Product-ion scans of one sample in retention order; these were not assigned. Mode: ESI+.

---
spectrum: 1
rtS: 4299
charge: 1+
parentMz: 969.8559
mass_to_charge: [952.264, 951.275, 953.119, 934.466, 650.982, 668.960, 669.938, 912.235, 909.301, 910.086, 914.137, 649.896, 911.287, 667.903, 630.873, 913.256, 603.823, 938.346, 893.398, 840.152, 937.373, 924.314, 645.915, 896.250, 670.890, 955.226, 629.932, 885.194]
I: [100, 51, 33, 14, 11, 10, 8, 7, 6, 6, 6, 5, 5, 4, 4, 4, 4, 4, 4, 3, 3, 3, 3, 3, 3, 3, 3, 3]

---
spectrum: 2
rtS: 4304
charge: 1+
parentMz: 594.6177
mass_to_charge: [548.859, 549.691]
I: [100, 6]

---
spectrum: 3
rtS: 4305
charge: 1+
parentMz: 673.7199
mass_to_charge: [655.916, 547.845, 519.734, 505.707, 561.853, 533.818, 449.729, 589.860, 463.716, 603.851, 491.748, 477.769, 656.946, 615.613, 617.960, 575.795, 407.675, 435.712, 151.198, 529.827, 323.390, 637.946, 571.878, 646.965, 585.859, 165.199, 613.727, 390.664]
I: [100, 12, 11, 11, 9, 9, 9, 9, 8, 7, 6, 6, 6, 6, 6, 6, 5, 5, 5, 5, 4, 4, 3, 3, 3, 3, 2, 2]

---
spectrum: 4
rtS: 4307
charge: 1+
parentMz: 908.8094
mass_to_charge: [626.726, 625.728, 624.798, 652.789, 627.751, 892.167, 628.741, 651.821, 623.777, 600.719, 653.785, 893.081, 602.738, 891.335, 599.711, 629.833, 601.773, 853.088, 574.737, 654.796, 853.959, 598.802, 852.124, 604.805, 573.803]
I: [100, 53, 42, 37, 24, 23, 20, 14, 14, 14, 13, 12, 10, 10, 8, 8, 7, 5, 5, 5, 4, 4, 4, 4, 3]

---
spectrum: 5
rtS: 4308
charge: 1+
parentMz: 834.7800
mass_to_charge: [817.086, 817.988, 577.686, 816.365, 594.920, 576.730, 566.781, 550.639, 777.020, 549.634, 803.037, 565.841, 799.059, 774.717, 510.670, 575.734, 538.803, 793.093, 788.223, 561.645, 772.106, 589.742, 799.985, 355.106, 535.702, 775.638, 778.836, 668.919]
I: [100, 48, 40, 36, 32, 30, 26, 22, 21, 17, 15, 15, 15, 13, 13, 12, 11, 11, 11, 11, 11, 10, 10, 9, 9, 9, 8, 8]

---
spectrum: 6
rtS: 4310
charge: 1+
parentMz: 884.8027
mass_to_charge: [601.716, 868.014, 867.114, 866.194, 603.751, 627.732, 561.762, 626.696, 600.876, 828.021, 602.692, 829.110, 868.781, 625.719, 589.628, 585.841, 825.145, 599.832]
I: [100, 38, 21, 11, 10, 9, 8, 7, 7, 4, 4, 3, 3, 3, 3, 2, 2, 2]

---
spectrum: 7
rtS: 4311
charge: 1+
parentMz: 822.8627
mass_to_charge: [804.998, 549.789, 523.656, 806.150, 577.795, 551.770, 766.136, 767.042, 758.073, 788.073, 770.088, 765.088, 740.065, 550.679, 763.402, 791.016, 735.030, 716.075, 774.139, 536.081, 750.974, 756.363, 563.216, 772.306, 697.962, 779.135, 753.039, 536.758]
I: [100, 49, 46, 37, 36, 29, 22, 21, 18, 16, 15, 12, 9, 8, 7, 7, 7, 6, 6, 6, 6, 6, 6, 5, 5, 5, 5, 5]

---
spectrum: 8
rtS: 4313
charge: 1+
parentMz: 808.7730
mass_to_charge: [791.001, 792.016, 563.608, 773.201, 753.039, 535.761, 537.822, 711.896, 749.689, 753.930, 774.058, 576.976, 779.127, 594.801, 525.856, 510.007, 508.691, 524.902, 760.113, 696.961, 711.089, 756.180, 648.530, 698.822, 673.333, 609.038, 521.814, 633.706]
I: [100, 17, 7, 6, 5, 5, 5, 5, 5, 4, 4, 4, 4, 4, 4, 3, 3, 3, 3, 2, 2, 2, 2, 2, 2, 2, 2, 2]

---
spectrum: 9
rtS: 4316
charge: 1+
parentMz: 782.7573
mass_to_charge: [184.073, 175.112, 109.102, 95.086, 135.080, 123.117, 651.705, 764.823, 599.492, 97.102, 706.034, 146.982, 106.921, 507.390, 594.723, 608.684, 135.052, 253.118, 250.288, 171.789, 777.996, 736.667, 390.987, 189.861, 451.257, 430.693, 777.924]
I: [100, 93, 69, 57, 53, 51, 46, 39, 39, 38, 36, 35, 32, 32, 31, 31, 30, 30, 30, 29, 29, 29, 28, 28, 28, 27, 26]

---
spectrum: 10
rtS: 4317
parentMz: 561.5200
mass_to_charge: [543.710, 151.189, 137.178, 149.147, 544.678, 125.153, 207.259, 309.379, 191.246, 505.703, 503.471]
I: [100, 4, 3, 3, 3, 3, 3, 2, 2, 2, 2]

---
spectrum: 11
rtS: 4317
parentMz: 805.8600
mass_to_charge: [788.000, 788.985, 771.168, 770.533, 745.952, 750.172, 753.095, 537.916, 437.502, 775.810, 481.777, 506.838, 693.038, 536.808, 732.044, 772.191, 746.992, 721.723, 589.794, 661.445, 666.057, 418.758, 448.667, 633.857, 718.078, 613.344, 786.260, 763.924]
I: [100, 75, 28, 17, 13, 13, 8, 8, 7, 7, 6, 6, 6, 5, 5, 5, 5, 5, 5, 4, 4, 4, 4, 4, 4, 4, 4, 4]

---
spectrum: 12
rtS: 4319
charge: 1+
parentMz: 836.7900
mass_to_charge: [184.073, 836.790, 581.641, 291.132, 297.322, 461.848, 109.103, 603.046, 559.722, 215.906, 656.547, 530.007, 300.174, 823.242, 401.705, 244.738]
I: [100, 58, 13, 10, 10, 9, 9, 9, 9, 9, 9, 9, 9, 8, 8, 8]

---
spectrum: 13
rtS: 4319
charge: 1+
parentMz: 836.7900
mass_to_charge: [819.045, 819.920, 563.830, 537.808, 564.856, 535.774, 818.143, 780.990, 792.963, 536.830, 563.221, 802.145, 565.769, 778.947, 591.966, 777.904, 494.115, 752.993, 777.223, 786.137, 711.845, 773.960, 583.791, 820.544, 596.863, 598.033, 760.989, 513.829]
I: [100, 58, 29, 26, 25, 21, 21, 17, 14, 14, 12, 12, 12, 11, 10, 8, 8, 8, 8, 7, 7, 6, 6, 6, 6, 6, 6, 5]

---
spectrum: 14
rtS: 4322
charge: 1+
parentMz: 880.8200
mass_to_charge: [579.746, 607.769, 606.766, 578.757, 581.750, 580.757, 864.051, 552.733, 553.709, 577.741, 605.790, 863.123, 551.888, 608.833, 862.141, 665.994, 525.760]
I: [100, 81, 67, 65, 59, 59, 25, 19, 19, 18, 18, 10, 6, 6, 4, 2, 2]

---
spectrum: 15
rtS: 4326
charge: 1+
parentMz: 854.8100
mass_to_charge: [581.794, 580.799, 552.762, 553.741, 579.801, 551.748, 837.193, 554.410, 836.147, 608.883]
I: [100, 83, 61, 56, 22, 20, 6, 3, 2, 2]

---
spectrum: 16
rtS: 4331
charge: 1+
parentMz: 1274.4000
mass_to_charge: [637.705, 638.708, 636.701, 619.694]
I: [100, 50, 49, 2]

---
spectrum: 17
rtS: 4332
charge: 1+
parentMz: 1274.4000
mass_to_charge: [637.963, 636.990, 638.931, 639.821]
I: [100, 57, 48, 2]

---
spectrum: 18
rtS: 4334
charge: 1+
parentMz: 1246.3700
mass_to_charge: [637.705, 609.673, 608.670, 638.708, 610.677, 636.701, 352.393, 353.397, 591.663, 324.363, 296.330]
I: [100, 100, 54, 51, 48, 45, 3, 3, 3, 3, 2]

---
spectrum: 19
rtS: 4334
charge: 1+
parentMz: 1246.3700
mass_to_charge: [637.910, 609.881, 638.898, 608.897, 636.917, 610.872]
I: [100, 88, 51, 50, 49, 41]

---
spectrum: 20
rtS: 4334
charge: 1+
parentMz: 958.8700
mass_to_charge: [942.159, 658.890, 941.197, 659.857, 630.822, 657.869, 632.837, 604.793, 631.834, 633.816, 603.788, 605.794, 660.865, 924.156, 629.789, 602.759, 661.927, 686.938, 923.118, 940.375, 687.890, 576.795, 685.877, 656.854, 575.758, 601.796, 942.964, 577.863]
I: [100, 98, 80, 65, 33, 32, 31, 31, 28, 18, 18, 16, 15, 12, 10, 9, 9, 9, 8, 6, 6, 5, 5, 5, 4, 4, 4, 3]

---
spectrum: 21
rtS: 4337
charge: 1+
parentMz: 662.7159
mass_to_charge: [644.960, 643.957]
I: [100, 11]

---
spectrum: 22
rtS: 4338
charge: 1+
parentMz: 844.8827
mass_to_charge: [828.082, 829.115, 609.907, 811.168, 660.952, 608.933, 810.127, 790.077, 814.120, 786.068, 818.019, 787.055, 785.229, 788.124, 603.868, 590.980, 341.353, 184.099, 812.260, 593.578, 549.797, 537.828, 815.134, 589.901, 705.934, 747.961, 596.109, 799.935]
I: [100, 65, 60, 17, 15, 14, 13, 11, 9, 6, 5, 4, 4, 4, 4, 4, 4, 4, 4, 4, 3, 3, 3, 3, 3, 3, 3, 3]

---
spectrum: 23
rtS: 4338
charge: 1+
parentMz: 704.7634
mass_to_charge: [687.945, 686.953, 686.119, 184.144, 668.946, 669.966, 644.942, 634.930, 646.826, 663.008, 365.424, 579.208, 563.836, 660.926, 436.665, 671.042, 435.717, 675.041, 688.837, 341.390, 592.799, 667.984, 631.206, 671.990, 676.083, 658.971, 659.917, 645.906]
I: [100, 77, 23, 10, 9, 9, 8, 8, 7, 6, 6, 6, 6, 5, 4, 4, 4, 3, 3, 3, 3, 3, 3, 3, 3, 2, 2, 2]

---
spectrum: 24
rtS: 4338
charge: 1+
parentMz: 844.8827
mass_to_charge: [608.845, 827.050, 828.119, 789.082, 659.881, 810.103, 184.159, 787.161, 588.702, 602.695, 785.019, 576.847, 574.901, 534.788, 813.066, 792.184, 590.839, 638.826, 538.688, 788.172, 809.133, 560.819, 817.183, 616.924, 548.811, 603.769, 799.189, 702.101]
I: [100, 77, 68, 28, 24, 21, 7, 7, 6, 6, 5, 5, 4, 4, 4, 4, 4, 4, 4, 3, 3, 3, 3, 3, 3, 3, 3, 3]

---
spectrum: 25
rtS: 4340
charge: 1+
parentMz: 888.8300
mass_to_charge: [604.792, 605.862, 871.163, 872.105, 603.837, 832.191, 606.847, 870.215, 833.157, 632.900, 831.135, 631.928, 564.794, 829.101, 565.824, 854.168, 537.773, 563.794, 607.930, 536.760, 588.882, 589.834, 538.832, 579.838, 577.868, 580.842, 616.906, 660.935]
I: [100, 89, 71, 56, 43, 25, 25, 21, 13, 10, 9, 8, 8, 7, 6, 6, 5, 4, 4, 4, 4, 4, 4, 4, 4, 3, 3, 3]

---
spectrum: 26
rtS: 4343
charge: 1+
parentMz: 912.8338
mass_to_charge: [629.751, 896.157, 897.072, 657.741, 895.240, 630.706, 631.738, 555.683, 590.717, 605.773, 562.731, 601.725, 573.792, 579.772, 614.773, 589.807, 628.803, 855.256, 564.689, 561.625, 656.926, 607.807, 858.113, 616.819, 603.815, 854.218, 613.733, 878.087]
I: [100, 82, 79, 24, 24, 22, 15, 11, 9, 8, 7, 7, 7, 6, 6, 6, 5, 5, 4, 4, 4, 4, 3, 3, 3, 3, 3, 3]

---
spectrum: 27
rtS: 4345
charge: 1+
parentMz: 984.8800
mass_to_charge: [967.200, 968.168, 684.865, 685.861, 683.870, 604.780, 632.819, 656.828, 949.122, 950.153, 966.414, 658.852, 657.824, 686.876, 603.771, 631.922, 687.981, 659.903, 633.813, 630.856, 605.771, 660.849, 655.872, 628.853, 682.844, 602.814, 629.806, 712.907]
I: [100, 81, 37, 20, 14, 13, 12, 11, 11, 10, 10, 9, 8, 8, 7, 6, 5, 5, 5, 5, 5, 5, 4, 4, 3, 3, 3, 3]

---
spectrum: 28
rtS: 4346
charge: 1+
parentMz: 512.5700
mass_to_charge: [358.395, 357.392, 356.389, 339.380]
I: [100, 91, 24, 2]

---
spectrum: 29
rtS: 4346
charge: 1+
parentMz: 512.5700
mass_to_charge: [494.742, 495.802, 360.895, 476.666, 454.793, 423.728, 493.841, 353.694, 400.737, 477.857, 485.167, 381.688, 456.667, 470.356, 452.422, 455.770, 410.692, 424.791, 449.457, 382.716, 371.738, 203.939, 170.912, 174.919, 435.267, 469.492, 426.710, 122.982]
I: [100, 56, 30, 27, 23, 22, 21, 21, 18, 17, 16, 16, 15, 15, 11, 10, 10, 8, 7, 6, 6, 5, 5, 4, 4, 3, 3, 3]

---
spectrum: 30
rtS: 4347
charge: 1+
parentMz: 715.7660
mass_to_charge: [697.978, 589.734, 698.818, 697.032, 561.810, 519.748, 603.878, 645.949, 631.959, 547.868, 491.690, 533.836, 463.701, 474.672, 659.959, 421.676, 618.009, 505.732, 477.792, 446.685, 575.907, 627.893, 435.698, 475.764, 685.998, 657.916, 689.109, 179.229]
I: [100, 13, 13, 10, 10, 10, 10, 9, 9, 9, 9, 8, 8, 8, 7, 7, 7, 6, 6, 6, 6, 6, 5, 5, 4, 4, 3, 3]

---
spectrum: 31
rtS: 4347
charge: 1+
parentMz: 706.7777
mass_to_charge: [689.987, 689.054, 426.732, 688.121, 184.143, 647.002, 661.076, 664.020, 690.764, 582.958, 635.984, 552.922, 671.956, 580.679, 340.665, 648.238, 510.787]
I: [100, 93, 19, 11, 10, 9, 7, 7, 6, 5, 5, 5, 5, 4, 4, 4, 4]

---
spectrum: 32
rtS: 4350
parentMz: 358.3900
mass_to_charge: [341.150, 341.984, 298.238, 258.290, 301.369, 325.801, 316.673, 288.960]
I: [100, 34, 4, 4, 4, 3, 3, 2]

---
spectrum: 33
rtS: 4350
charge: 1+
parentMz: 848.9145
mass_to_charge: [832.137, 831.177, 814.144, 577.799, 575.748, 549.679, 565.735, 796.143, 591.941, 792.919, 566.859, 789.018, 813.368, 663.968, 683.025, 830.280, 551.767, 791.021, 793.935, 603.878, 564.908, 580.890, 576.701, 520.826, 592.863, 579.609, 819.175, 493.976]
I: [100, 80, 60, 40, 26, 21, 14, 12, 10, 9, 9, 8, 7, 7, 7, 7, 7, 6, 6, 6, 6, 5, 5, 5, 4, 4, 3, 3]

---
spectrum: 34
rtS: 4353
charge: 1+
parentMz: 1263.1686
mass_to_charge: [652.892, 1023.423, 1245.322, 680.871, 701.893, 648.801, 1151.495, 1176.444, 545.664, 769.301, 855.569, 1187.557, 638.710, 981.159, 650.720, 1217.415, 1105.302, 704.825, 1202.334, 782.873, 924.314, 674.999, 316.278, 561.925, 543.680, 953.145, 1226.693, 702.926]
I: [100, 35, 23, 21, 18, 15, 15, 11, 11, 11, 10, 9, 9, 9, 9, 8, 7, 7, 7, 6, 6, 6, 6, 5, 5, 5, 4, 4]

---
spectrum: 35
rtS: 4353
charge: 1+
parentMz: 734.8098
mass_to_charge: [718.005, 717.240, 715.963]
I: [100, 29, 5]

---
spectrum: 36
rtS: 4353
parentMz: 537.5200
mass_to_charge: [520.131, 281.331, 225.247, 504.255, 141.146, 257.307, 521.125, 448.884, 113.072, 123.124, 478.888, 518.956]
I: [100, 87, 32, 23, 18, 11, 8, 7, 5, 5, 5, 4]

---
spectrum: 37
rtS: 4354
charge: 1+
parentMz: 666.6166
mass_to_charge: [648.892, 647.939, 576.897, 649.814, 356.688, 631.739, 610.725, 352.651]
I: [100, 76, 59, 49, 21, 15, 14, 14]

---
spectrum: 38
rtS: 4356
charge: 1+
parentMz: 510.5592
mass_to_charge: [358.261, 353.679]
I: [100, 3]

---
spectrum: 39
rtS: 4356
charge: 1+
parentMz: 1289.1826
mass_to_charge: [1271.698, 1229.804, 1271.024, 951.027, 728.947, 684.771, 727.925, 829.784, 699.914, 711.816, 1161.554, 685.868, 702.955, 1022.392, 710.721, 652.073, 1049.149, 1173.461, 726.847, 1213.736, 993.158, 667.972, 1245.820, 686.857, 983.417, 997.307, 1243.999, 682.130]
I: [100, 93, 83, 65, 60, 57, 56, 41, 40, 38, 37, 36, 36, 32, 32, 30, 27, 26, 25, 25, 25, 25, 25, 23, 22, 22, 22, 21]

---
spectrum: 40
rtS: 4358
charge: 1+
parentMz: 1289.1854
mass_to_charge: [680.835, 1273.686, 678.902, 706.790, 664.950, 533.903, 561.740, 1230.762, 1255.001, 1272.674, 1215.654, 625.366, 953.379, 1220.561, 1077.638, 731.112, 614.746, 937.108, 1120.115, 1169.682, 1168.319, 1022.305, 702.849, 1217.544, 1259.711, 1182.650, 662.914, 648.046]
I: [100, 73, 54, 50, 27, 25, 24, 24, 24, 23, 23, 22, 22, 21, 19, 19, 19, 18, 15, 14, 14, 14, 14, 14, 14, 12, 12, 12]

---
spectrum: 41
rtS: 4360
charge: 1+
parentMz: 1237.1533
mass_to_charge: [1219.624, 652.794, 650.809, 624.776, 1177.417, 1220.673, 1175.641, 1165.350, 678.907, 1189.912, 1036.646, 841.363, 1057.490, 653.837, 436.934, 1178.342, 800.088, 1203.627, 608.910, 1159.489, 704.942, 1082.521, 638.824, 631.118, 828.132, 1193.485, 885.063, 1201.274]
I: [100, 94, 52, 47, 20, 19, 19, 18, 16, 15, 14, 14, 14, 14, 12, 12, 12, 12, 12, 11, 11, 11, 11, 10, 10, 10, 10, 10]

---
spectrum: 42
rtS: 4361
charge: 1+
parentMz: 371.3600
mass_to_charge: [245.310, 244.279, 259.311, 162.182, 288.331, 289.345, 190.217, 204.227, 161.206, 136.135, 176.180, 135.110, 147.138, 287.339, 215.261, 231.277, 121.144, 329.123, 301.329, 243.305, 166.200]
I: [100, 91, 75, 65, 60, 53, 49, 48, 38, 36, 32, 32, 29, 25, 24, 21, 18, 18, 18, 17, 14]

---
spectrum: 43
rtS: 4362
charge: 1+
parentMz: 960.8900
mass_to_charge: [660.811, 661.806, 944.089, 604.746, 659.830, 943.061, 605.748, 632.764, 603.769, 633.832, 688.848, 576.721, 689.829, 631.791, 577.686, 687.835, 575.738, 926.099, 686.817, 578.713, 658.877, 579.802, 662.767, 606.755, 634.790]
I: [100, 71, 51, 47, 34, 34, 28, 28, 19, 18, 18, 16, 13, 12, 11, 8, 6, 5, 5, 4, 4, 3, 3, 3, 2]

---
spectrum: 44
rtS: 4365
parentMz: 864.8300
mass_to_charge: [847.142, 848.149, 807.063, 591.805, 565.855, 563.789, 829.927, 808.085, 564.828, 846.222, 777.033, 590.815, 812.072, 800.070, 596.909, 793.019, 595.926, 577.790, 191.190, 539.755, 814.110, 611.935, 589.776, 605.743, 802.122, 537.801, 580.915, 809.056]
I: [100, 85, 49, 47, 43, 42, 41, 33, 32, 30, 30, 29, 28, 24, 23, 21, 18, 15, 14, 14, 14, 13, 12, 12, 12, 12, 11, 11]

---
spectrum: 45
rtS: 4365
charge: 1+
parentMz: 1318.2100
mass_to_charge: [1300.510, 980.157, 730.999, 1282.469, 756.858, 755.503, 735.730, 1258.592, 981.081, 742.001, 794.344, 741.064, 640.788, 706.865, 680.058, 681.028, 1094.490, 712.776, 611.185, 629.821, 1158.868, 739.790, 1098.493, 994.293, 767.053, 1096.409, 1260.856, 1299.453]
I: [100, 38, 33, 23, 23, 20, 20, 16, 15, 15, 15, 15, 14, 14, 14, 13, 13, 12, 12, 12, 11, 11, 11, 11, 10, 10, 10, 9]

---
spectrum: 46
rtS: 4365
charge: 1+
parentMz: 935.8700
mass_to_charge: [635.844, 634.801, 633.804, 636.804, 919.127, 607.762, 606.775, 662.843, 661.824, 918.186, 608.728, 579.713, 578.705, 632.810, 605.740, 580.725, 660.802, 689.910, 551.683, 550.760, 917.231, 690.869, 678.996, 552.774, 663.854, 688.898, 680.104, 577.848]
I: [100, 92, 82, 77, 76, 74, 70, 59, 57, 56, 54, 48, 39, 35, 32, 31, 31, 25, 24, 22, 20, 18, 18, 15, 15, 13, 13, 12]

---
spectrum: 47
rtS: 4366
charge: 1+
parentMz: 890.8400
mass_to_charge: [874.177, 873.193, 606.729, 608.837, 872.250, 590.872, 605.812, 634.825, 633.858, 591.833, 856.220, 564.843, 565.802, 617.799, 589.865, 578.060, 835.214, 828.213, 616.901, 603.861, 859.104, 562.733, 552.813, 623.868, 593.824, 835.954, 537.766, 567.796]
I: [100, 83, 36, 33, 33, 24, 20, 17, 17, 17, 16, 14, 11, 10, 10, 8, 8, 8, 8, 8, 8, 8, 7, 7, 7, 7, 6, 6]

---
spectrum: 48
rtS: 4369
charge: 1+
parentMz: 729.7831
mass_to_charge: [711.952, 702.993, 631.913, 575.814, 589.741, 390.392, 645.975, 547.698, 710.969, 491.750, 391.377, 561.790, 519.720, 673.955, 659.931, 533.804, 603.877, 477.652, 505.715, 617.984, 574.968, 461.703, 474.694, 713.038, 671.062, 670.018, 433.705, 687.968]
I: [100, 15, 12, 12, 12, 11, 11, 10, 10, 10, 9, 9, 9, 8, 8, 8, 7, 7, 7, 6, 6, 5, 5, 5, 4, 4, 4, 4]

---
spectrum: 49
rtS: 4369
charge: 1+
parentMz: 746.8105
mass_to_charge: [564.858, 730.046, 729.008, 605.840, 184.172, 728.211, 712.093, 478.810, 686.955, 711.124, 648.933, 730.719, 672.917, 603.936, 604.813, 547.734, 689.071, 717.042, 466.667, 424.661, 718.211, 565.770, 690.827, 477.752]
I: [100, 72, 56, 31, 10, 8, 7, 5, 5, 4, 4, 4, 4, 3, 3, 3, 3, 2, 2, 2, 2, 2, 2, 2]

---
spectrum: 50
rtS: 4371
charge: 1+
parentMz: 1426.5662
mass_to_charge: [791.875, 790.873, 636.701, 637.705, 534.596, 535.599, 1297.800]
I: [100, 82, 12, 9, 4, 2, 2]

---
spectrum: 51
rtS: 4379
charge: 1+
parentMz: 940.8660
mass_to_charge: [924.116, 923.266, 922.274, 882.324, 883.207, 589.758, 657.819, 884.180, 881.259, 655.923, 909.341, 898.394, 905.247, 899.313, 641.759, 885.190, 615.847, 617.844, 895.567, 904.205, 730.049, 603.844, 906.093, 683.897, 659.955, 643.960, 631.923, 908.327]
I: [100, 70, 59, 27, 21, 21, 20, 11, 10, 9, 8, 8, 7, 7, 6, 6, 6, 5, 5, 4, 4, 4, 4, 4, 3, 3, 3, 3]

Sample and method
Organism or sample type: Homo sapiens
Acquired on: LTQ Orbitrap Velos
Material: primary human airway epithelial cells
Treatment: mock infection
Method: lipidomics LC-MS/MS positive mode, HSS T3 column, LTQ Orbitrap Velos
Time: 24 h
Data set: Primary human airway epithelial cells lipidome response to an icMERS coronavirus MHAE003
